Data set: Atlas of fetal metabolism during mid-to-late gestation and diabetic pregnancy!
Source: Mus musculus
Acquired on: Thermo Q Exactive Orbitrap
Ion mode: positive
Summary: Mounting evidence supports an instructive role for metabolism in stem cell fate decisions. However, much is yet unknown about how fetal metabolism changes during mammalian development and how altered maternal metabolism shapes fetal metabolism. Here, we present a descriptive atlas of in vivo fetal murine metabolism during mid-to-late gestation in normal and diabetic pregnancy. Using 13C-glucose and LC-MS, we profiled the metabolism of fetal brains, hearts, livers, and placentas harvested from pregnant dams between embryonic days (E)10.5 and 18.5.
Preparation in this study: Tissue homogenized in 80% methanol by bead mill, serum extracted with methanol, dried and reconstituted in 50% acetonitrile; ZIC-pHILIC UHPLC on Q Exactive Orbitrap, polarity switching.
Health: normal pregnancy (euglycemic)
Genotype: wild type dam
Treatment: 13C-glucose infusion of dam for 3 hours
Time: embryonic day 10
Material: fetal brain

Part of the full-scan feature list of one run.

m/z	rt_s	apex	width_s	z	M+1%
546.996	577	1.4e5	22	1	32
135.048	577	1.2e5	19	-	-
136.061	577	1.1e5	65	-	-
621.316	577	1.0e5	38	-	-
710.218	577	9.2e4	22	-	-
159.039	577	8.7e4	19	-	-
709.788	577	8.3e4	35	-	-
180.060	577	7.9e4	16	-	-
136.051	577	7.7e4	16	-	-
348.068	577	7.7e4	25	-	-
280.113	577	6.1e4	22	-	-
710.361	577	5.8e4	19	-	-
180.044	577	5.2e4	35	-	-
586.973	577	5.1e4	25	-	-
383.215	577	5.0e4	185	1	21
199.032	577	5.0e4	28	-	-
576.013	577	4.8e4	19	-	-
532.977	577	3.8e4	19	1	43
589.006	577	3.1e4	22	-	-
649.927	577	2.9e4	36	-	-
160.043	577	2.8e4	16	-	-
621.816	577	2.8e4	49	-	-
193.133	577	2.5e4	207	-	-
534.985	577	2.2e4	16	-	-
281.116	577	2.1e4	22	-	-
321.056	577	2.1e4	31	-	-
284.293	577	1.8e4	96	-	-
136.056	577	1.7e4	16	-	-
156.056	577	1.6e4	31	-	-
117.102	577	1.1e4	44	-	-
99.055	577	1.0e4	41	-	-
104.042	577	8.9e3	64	-	-
242.641	580	1.6e5	19	2	23
709.932	580	1.0e5	32	-	-
319.112	580	6.0e4	16	-	-
768.028	580	4.0e4	19	-	-
200.035	580	2.0e4	22	-	-
750.065	580	1.9e4	22	-	-
145.097	580	1.3e4	137	-	-
157.028	580	1.1e4	29	-	-
395.159	580	1.1e4	62	-	-
157.085	580	9.0e3	29	-	-
261.036	584	2.4e5	19	1	22
212.084	584	1.9e5	106	-	-
225.015	584	1.2e5	19	1	25
243.025	584	1.0e5	19	1	24
744.079	584	7.7e4	19	1	32
284.082	584	7.3e4	19	-	-
281.072	584	6.1e4	19	1	27
264.046	584	3.9e4	19	-	-
258.661	584	3.5e4	28	-	-
621.064	584	3.2e4	35	-	-
828.085	584	3.0e4	28	3	77
621.943	584	2.5e4	35	-	-
195.976	584	2.5e4	19	-	-
214.970	584	2.2e4	51	-	-
231.035	584	2.1e4	26	-	-
228.025	584	1.9e4	13	-	-
246.035	584	1.8e4	13	-	-
643.923	584	1.6e4	22	-	-
790.003	584	1.6e4	13	-	-
242.157	584	1.0e4	33	-	-
202.143	584	9.4e3	169	-	-
277.102	587	1.4e5	16	-	-
283.017	587	7.4e4	22	1	23
221.148	587	6.0e4	22	-	-
551.950	587	5.1e4	35	1	32
212.052	587	4.4e4	81	-	-
290.144	587	3.9e4	19	-	-
372.543	587	2.6e4	22	-	-
828.254	587	2.4e4	35	-	-
167.106	587	9.1e3	23	-	-
423.181	590	2.3e4	95	-	-
386.230	590	2.3e4	16	-	-
351.067	590	1.6e4	16	-	-
650.930	590	1.1e4	29	-	-
151.086	590	9.5e3	70	-	-
131.117	593	1.5e5	23	1	12
244.189	593	1.7e4	170	-	-
115.094	593	1.4e4	16	-	-
240.170	593	1.2e4	51	-	-
288.977	593	1.1e4	47	-	-
247.092	593	8.2e3	16	-	-
290.097	596	2.1e5	23	1	11
631.167	596	1.4e5	13	-	-
343.052	596	9.3e4	20	1	14
475.201	596	8.5e4	20	1	24
336.138	596	7.8e4	13	-	-
308.107	596	5.2e4	23	-	-
488.161	596	4.2e4	13	-	-
516.183	596	4.1e4	17	-	-
350.154	596	3.5e4	17	-	-
265.055	596	3.3e4	26	-	-
287.086	596	3.0e4	17	-	-
612.178	596	2.0e4	13	-	-
164.929	596	1.5e4	14	-	-
206.054	596	1.4e4	33	-	-
186.112	596	1.1e4	35	-	-
370.232	596	1.0e4	84	-	-
118.072	596	8.3e3	20	-	-
